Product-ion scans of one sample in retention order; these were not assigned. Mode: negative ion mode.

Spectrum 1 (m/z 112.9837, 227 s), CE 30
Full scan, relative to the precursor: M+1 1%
57.033   21; 68.994   999; 69.033   187; 70.015   27; 71.012   26; 72.007   24; 85.028   154; 86.023   23; 112.984   62

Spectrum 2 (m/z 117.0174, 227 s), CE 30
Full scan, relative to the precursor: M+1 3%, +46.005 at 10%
59.012   35; 71.048   33; 72.007   74; 73.028   999; 74.023   141; 74.031   42; 99.007   79; 99.924   184; 100.924   27; 117.017   220

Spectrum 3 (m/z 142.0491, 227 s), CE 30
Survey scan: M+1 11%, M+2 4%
99.043   169; 100.038   54; 142.049   999

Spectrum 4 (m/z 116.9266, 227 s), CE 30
59.012   38; 71.048   17; 72.007   44; 73.028   726; 74.023   80; 74.031   19; 99.007   60; 99.924   146; 100.924   19; 116.927   999

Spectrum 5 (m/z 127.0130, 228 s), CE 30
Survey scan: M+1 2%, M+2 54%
58.028   43; 73.957   38; 82.028   289; 83.048   84; 84.043   51; 86.023   49; 107.001   41; 127.013   999

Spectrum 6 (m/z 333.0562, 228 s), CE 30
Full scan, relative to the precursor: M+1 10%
60.991   62; 88.986   537; 89.023   999; 110.022   43; 148.908   63; 162.924   78; 190.919   39; 200.988   72; 220.930   137; 243.061   168

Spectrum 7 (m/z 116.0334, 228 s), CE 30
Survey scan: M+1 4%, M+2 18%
59.012   43; 71.048   33; 72.044   35; 73.028   999; 74.023   62; 88.038   34; 98.023   52; 99.007   93; 99.924   243; 116.034   131

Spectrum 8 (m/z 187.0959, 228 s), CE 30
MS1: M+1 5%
59.012   53; 61.987   81; 99.924   88; 125.095   999; 125.871   115; 126.099   58; 141.866   425; 157.861   74; 159.877   263; 187.096   833

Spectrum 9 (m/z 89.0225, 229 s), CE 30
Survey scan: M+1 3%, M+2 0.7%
60.991   209; 71.012   29; 71.042   7; 87.007   27; 89.023   999

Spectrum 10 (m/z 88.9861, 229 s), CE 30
60.991   999; 71.012   126; 87.007   123; 87.088   28; 88.986   566

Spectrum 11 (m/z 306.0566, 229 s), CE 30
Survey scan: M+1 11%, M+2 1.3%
61.987   999; 128.034   16; 143.044   30

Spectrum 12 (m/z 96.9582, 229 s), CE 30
78.957   999; 79.955   13; 96.958   329

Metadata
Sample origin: Homo sapiens
Run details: treatment: nicotinamide 10 mM for 6 h, then pyruvate deprivation; time: 72 h pyruvate deprivation; material: colorectal cancer cells; method: negative mode, HSS T3 reversed phase; genotype: wild type (negative control shRNA); strain: RKO
Project: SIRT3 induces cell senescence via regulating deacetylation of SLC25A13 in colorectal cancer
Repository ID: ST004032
